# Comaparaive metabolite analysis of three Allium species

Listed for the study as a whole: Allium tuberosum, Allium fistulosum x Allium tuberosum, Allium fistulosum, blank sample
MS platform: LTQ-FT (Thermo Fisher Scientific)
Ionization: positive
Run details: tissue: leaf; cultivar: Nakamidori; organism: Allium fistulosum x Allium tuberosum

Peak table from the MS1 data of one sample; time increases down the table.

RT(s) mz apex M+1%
1861 244.191 2.6e4 -
1862 142.097 4.1e4 -
1862 249.206 3.2e4 -
1862 264.090 2.9e4 -
1864 685.275 4.2e4 -
1864 376.031 2.3e4 -
1864 227.983 1.4e4 -
1868 419.442 2.0e4 -
1870 224.012 1.0e5 -
1870 579.117 1.9e4 -
1870 535.051 1.6e4 -
1872 236.184 5.5e4 -
1872 242.074 3.7e4 -
1872 909.315 3.3e4 -
1872 266.232 3.0e4 -
1874 283.031 8.3e4 -
1874 818.413 1.4e4 -
1876 242.077 2.3e4 -
1876 285.027 2.0e4 -
1876 1123.679 1.6e4 -
1876 400.966 1.6e4 -
1878 223.064 4.8e4 -
1878 376.042 4.5e4 -
1878 142.097 4.1e4 -
1878 249.206 2.9e4 -
1878 611.167 1.8e4 -
1879 241.077 3.2e4 -
1881 812.418 2.5e4 -
1881 372.115 2.1e4 -
1881 376.032 2.0e4 -
1881 1120.729 1.7e4 -
1883 561.230 5.9e4 -
1883 506.098 1.8e4 -
1883 540.938 1.5e4 -
1885 224.186 2.0e4 -
1887 301.042 3.5e4 -
1887 539.618 2.6e4 -
1887 818.914 1.8e4 -
1887 1124.680 1.5e4 -
1888 380.036 1.9e4 -
1888 239.212 1.4e4 -
1892 489.036 1.7e4 -
1894 227.983 1.4e4 -
1895 534.052 5.0e4 -
1895 301.042 2.9e4 -
1895 309.997 2.0e4 -
1897 533.199 2.3e4 -
1899 685.275 5.5e4 -
1899 539.610 2.2e4 -
1899 269.809 1.9e4 -
1899 628.195 1.7e4 -
1899 391.109 1.6e4 -
1901 242.074 4.6e4 -
1901 475.160 3.4e4 -
1901 195.088 1.6e4 -
1903 411.113 6.9e4 -
1903 393.103 6.9e4 -
1903 647.163 4.9e4 -
1903 376.043 4.4e4 -
1903 608.071 3.2e4 -
1903 554.175 2.2e4 -
1903 382.029 2.0e4 -
1903 309.997 1.9e4 -
1903 540.604 1.5e4 -
1907 332.279 6.6e4 -
1907 142.097 3.7e4 -
1907 380.036 1.6e4 -
1909 909.315 4.6e4 51
1909 204.050 2.8e4 -
1909 285.027 2.4e4 -
1910 810.399 8.7e4 -
1910 811.919 7.9e4 -
1910 163.024 7.5e4 -
1910 382.029 2.2e4 -
1912 540.264 4.2e4 -
1912 301.042 2.0e4 -
1912 480.157 1.7e4 -
1912 610.304 1.7e4 -
1914 523.238 7.3e4 -
1914 577.157 6.2e4 -
1916 204.051 8.6e4 -
1916 618.020 5.2e4 -
1916 194.517 4.2e4 -
1916 520.973 3.2e4 -
1916 666.023 3.1e4 -
1916 811.436 2.9e4 -
1916 618.184 2.4e4 -
1916 211.024 1.7e4 -
1918 310.953 5.7e4 -
1918 819.302 3.8e4 -
1918 213.024 2.5e4 -
1919 303.976 2.4e4 -
1919 315.088 1.6e4 -
1921 252.055 5.0e4 -
1923 249.206 2.7e4 -
1923 269.812 1.8e4 -
1925 359.748 2.1e4 -
1925 628.195 1.8e4 -
1927 1123.676 1.8e4 -
1928 558.920 2.5e4 -
1928 347.085 2.2e4 -
1930 497.029 4.6e4 -
1932 376.042 4.5e4 -
1932 480.156 1.9e4 -
1932 611.167 1.7e4 -
1932 468.076 1.4e4 -
1934 163.025 1.0e5 -
1934 252.054 8.2e4 -
1934 810.934 4.7e4 -
1934 1495.735 2.4e4 -
1934 315.086 2.0e4 -
1934 163.025 1.9e4 -
1937 810.399 7.9e4 -
1937 666.023 3.5e4 -
1937 212.028 1.8e4 -
1939 194.517 8.9e4 -
1939 819.301 7.3e4 39
1939 310.953 6.4e4 -
1939 342.998 4.9e4 -
1939 714.027 4.4e4 -
1939 204.051 3.1e4 -
1939 353.975 2.1e4 -
1941 258.501 5.4e4 -
1941 504.006 5.0e4 -
1941 142.097 3.9e4 -
1941 378.029 2.1e4 -
1941 223.484 1.4e4 -
1943 194.517 5.7e4 -
1943 243.071 3.7e4 -
1943 376.032 2.8e4 -
1945 685.275 9.8e4 52
1953 1006.064 2.4e4 -
1953 535.052 1.9e4 -
1955 872.291 2.5e4 -
1957 224.012 8.9e4 -
1957 558.920 4.3e4 -
1957 539.609 2.2e4 -
1957 489.036 1.7e4 -
1957 195.088 1.5e4 -
1957 962.045 1.5e4 -
1957 380.036 1.4e4 -
1958 314.269 8.3e4 -
1958 559.254 2.0e4 -
1960 609.070 1.5e4 -
1962 415.018 1.9e4 -
1962 359.746 1.8e4 -
1962 1120.729 1.7e4 -
1964 558.585 4.8e4 -
1964 376.043 4.2e4 -
1966 540.947 5.7e4 -
1966 142.097 3.6e4 -
1968 628.195 2.2e4 -
1970 347.085 3.2e4 -
1970 539.619 1.8e4 -
1972 266.232 3.4e4 -
1972 242.077 2.2e4 -
1972 163.025 1.6e4 -
1974 211.028 1.0e5 -
1974 283.100 2.6e4 -
1974 579.118 2.0e4 -
1974 378.029 1.6e4 -
1976 252.054 8.2e4 -
1976 223.064 4.0e4 -
1976 623.342 2.2e4 -
1978 382.029 1.9e4 -
1978 714.552 1.7e4 -
1979 421.049 6.1e4 -
1979 520.973 5.7e4 -
1979 142.097 3.8e4 -
1979 213.023 3.3e4 -
1979 353.975 2.9e4 -
1979 211.024 1.7e4 -
1981 819.302 5.5e4 -
1981 241.077 4.0e4 -
1981 315.096 4.0e4 -
1981 212.031 2.7e4 -
1981 1006.063 2.1e4 -
1983 194.517 3.4e4 -
1983 1123.677 2.7e4 -
1985 625.276 1.7e4 -
1987 142.097 3.8e4 -
1987 818.913 1.6e4 -
1988 236.184 5.9e4 -
1988 578.311 2.5e4 -
1990 332.280 2.9e4 -
1990 559.254 1.7e4 -
1992 315.089 2.2e4 -
1992 359.751 2.0e4 -
1992 269.811 1.9e4 -
1992 1027.562 1.7e4 -
1994 241.077 4.0e4 -
1994 465.127 1.4e4 -
1996 391.108 2.8e4 -
1996 740.521 1.4e4 -
1998 1028.343 4.8e4 -
1998 480.157 2.7e4 -
2002 1027.340 4.3e4 -
2004 316.092 7.3e4 -
2004 378.029 1.8e4 -
2006 243.071 5.3e4 -
2006 376.042 4.7e4 -
2006 682.090 2.2e4 -
2008 580.218 6.7e4 -
2008 818.412 2.8e4 -
2008 359.749 2.5e4 -
2008 1028.065 1.8e4 -
2009 264.090 5.0e4 -
2009 537.149 3.2e4 -
2009 142.097 3.2e4 -
2009 506.098 2.4e4 -
2009 215.848 2.0e4 -
2009 609.240 1.6e4 -
2011 558.920 3.3e4 -
2013 1028.093 9.4e4 -
2013 315.088 2.3e4 -
2013 810.844 1.4e4 -
2015 1355.749 5.4e4 -
2015 1356.081 4.9e4 -
2015 1356.415 3.8e4 -
2015 1030.289 2.9e4 -
2015 818.914 2.3e4 -
2015 554.176 1.9e4 -
2017 1030.541 2.4e4 -
2018 252.054 9.4e4 -
2018 769.401 5.8e4 -
2018 504.007 2.6e4 -
2018 810.343 1.8e4 -
2020 1027.591 8.9e4 -
2020 1355.413 6.0e4 -
2020 316.280 5.6e4 34
2020 316.290 5.2e4 -
2020 526.305 4.7e4 -
2020 810.448 3.0e4 -
2020 211.029 2.6e4 -
2020 316.273 1.9e4 -
2021 241.071 2.0e4 -
2021 609.310 1.9e4 -
2025 770.404 2.4e4 -
2025 1395.375 1.8e4 -
2025 195.087 1.7e4 -
2025 822.449 1.7e4 -
2026 1047.080 6.0e4 -
2026 1395.770 5.5e4 -
2026 1060.559 3.2e4 -
2026 848.429 2.3e4 -
2026 378.028 2.2e4 -
2028 1060.057 6.4e4 -
2028 848.849 5.0e4 -
2028 1046.077 4.4e4 -
2028 787.411 3.1e4 -
2028 1394.434 3.0e4 256
2030 1046.328 9.9e4 92
2030 848.448 9.7e4 -
2030 848.648 5.7e4 -
2030 1059.807 5.2e4 101
2030 848.029 2.1e4 -
2030 610.305 1.7e4 -
2032 325.042 7.0e4 -
2032 317.090 5.0e4 -
2032 847.846 4.9e4 -
2032 933.316 3.6e4 -
2032 342.068 3.0e4 -
2032 628.195 2.1e4 -
2032 1046.300 1.7e4 185
2034 1395.436 9.0e4 -
2034 1059.557 4.5e4 -
2034 580.218 4.4e4 -
2034 541.281 2.0e4 -
2035 848.047 9.6e4 -
2035 640.319 4.3e4 -
2035 1124.682 2.0e4 -
2035 465.994 2.0e4 -
2035 1395.045 1.9e4 -
2035 282.096 1.5e4 -
2037 315.096 3.7e4 -
2037 812.418 2.7e4 -
2037 848.230 2.1e4 -
2038 379.038 9.0e4 -
2038 535.051 1.7e4 -
2040 810.934 4.5e4 -
2040 142.097 3.4e4 -
2040 415.018 2.2e4 -
2040 818.915 2.0e4 -
2040 332.272 1.7e4 -
2041 236.184 5.3e4 -
2041 376.042 4.7e4 -
2043 391.108 2.7e4 -
2043 314.269 2.0e4 -
2046 541.281 2.8e4 -
2048 579.118 2.8e4 -
2050 284.098 2.2e4 -
2050 962.795 2.1e4 -
2050 628.194 1.8e4 -
2052 505.099 4.8e4 -
2052 315.096 4.1e4 -
2052 558.585 3.5e4 -
2052 539.615 2.1e4 -
2052 359.748 2.1e4 -
2052 611.167 1.8e4 -
2054 818.412 1.9e4 -
2054 269.810 1.8e4 -
2054 382.028 1.5e4 -
2056 377.041 6.5e4 -
2056 540.947 6.2e4 -
2056 811.379 2.0e4 -
2057 682.090 2.4e4 -
2059 537.149 3.4e4 -
2061 317.090 5.3e4 -
2061 378.039 3.8e4 -
2061 242.078 2.3e4 -
2061 534.045 1.6e4 -
2061 389.117 1.5e4 -
2063 675.266 7.2e4 -
2063 264.090 5.8e4 -
2063 810.884 3.2e4 -
2063 740.522 1.8e4 -
2064 348.274 7.4e4 -
2064 909.439 2.2e4 -
2064 297.082 2.0e4 -
2064 1120.728 1.5e4 -
2066 347.085 3.5e4 -
2067 810.379 3.4e4 -
2067 1101.736 1.8e4 -
2069 223.064 7.1e4 -
2069 810.433 6.0e4 -
2069 610.294 3.8e4 -
2069 609.240 1.5e4 -
2070 821.219 3.1e4 -
2070 489.037 2.4e4 -
2072 1028.592 3.5e4 -
2072 1124.684 1.7e4 -
2074 1368.724 4.6e4 -
2075 821.036 7.7e4 -
2075 1350.803 5.4e4 -
2075 1349.697 4.4e4 251
2075 1367.719 3.4e4 -
2075 382.029 2.3e4 -
2075 1012.537 2.2e4 -
2075 1026.741 1.8e4 -
2075 222.016 1.8e4 -
2077 1013.038 5.4e4 -
2077 325.042 3.1e4 -
2077 1350.191 2.7e4 -
2077 1013.345 2.7e4 -
2077 1025.793 2.5e4 -
2077 1026.013 2.4e4 173
2077 559.215 2.2e4 -
2077 1350.858 2.0e4 211
2077 821.191 1.9e4 -
2077 821.395 1.8e4 -
2077 821.256 1.6e4 125
2077 223.066 1.5e4 -
2079 821.837 1.0e5 -
2079 822.038 9.2e4 -
2079 1012.787 5.4e4 66
2079 1368.054 3.5e4 -
2079 933.316 2.7e4 -
2079 810.951 2.5e4 -
2081 242.074 5.4e4 -
2081 1026.266 4.9e4 79
2082 1368.388 4.3e4 -
2082 1350.520 2.4e4 -
2084 332.266 2.5e4 -
2084 656.315 2.1e4 -
2085 224.013 2.4e4 -
2085 1351.468 2.2e4 -
2085 333.275 2.0e4 -
2087 314.269 1.7e4 -
2089 142.097 3.8e4 -
2090 242.078 2.6e4 -
2090 506.098 1.8e4 -
2092 266.233 2.2e4 -
2093 611.167 1.9e4 -
2093 470.357 1.7e4 -
2095 558.586 3.5e4 -
2095 315.089 2.9e4 -
2096 228.196 6.7e4 -
2098 394.354 1.8e4 -
2098 536.050 1.5e4 -
2100 714.551 1.5e4 -
2101 559.215 5.0e4 -
2101 610.294 3.2e4 -
2101 376.032 2.9e4 -
2101 961.793 2.9e4 -
2101 933.317 2.9e4 -
2101 541.281 2.1e4 -
2103 658.330 6.8e4 -
2103 656.314 5.1e4 -
2103 325.042 2.8e4 -
2105 332.286 5.7e4 -
2105 334.286 4.1e4 -
2105 332.289 2.1e4 -
2106 241.071 2.6e4 -
2106 811.437 2.5e4 -
2106 1124.682 1.9e4 -
2108 537.149 3.9e4 -
2108 282.103 2.3e4 -
2108 378.029 1.9e4 -
2108 559.254 1.8e4 -
2109 962.295 5.5e4 -
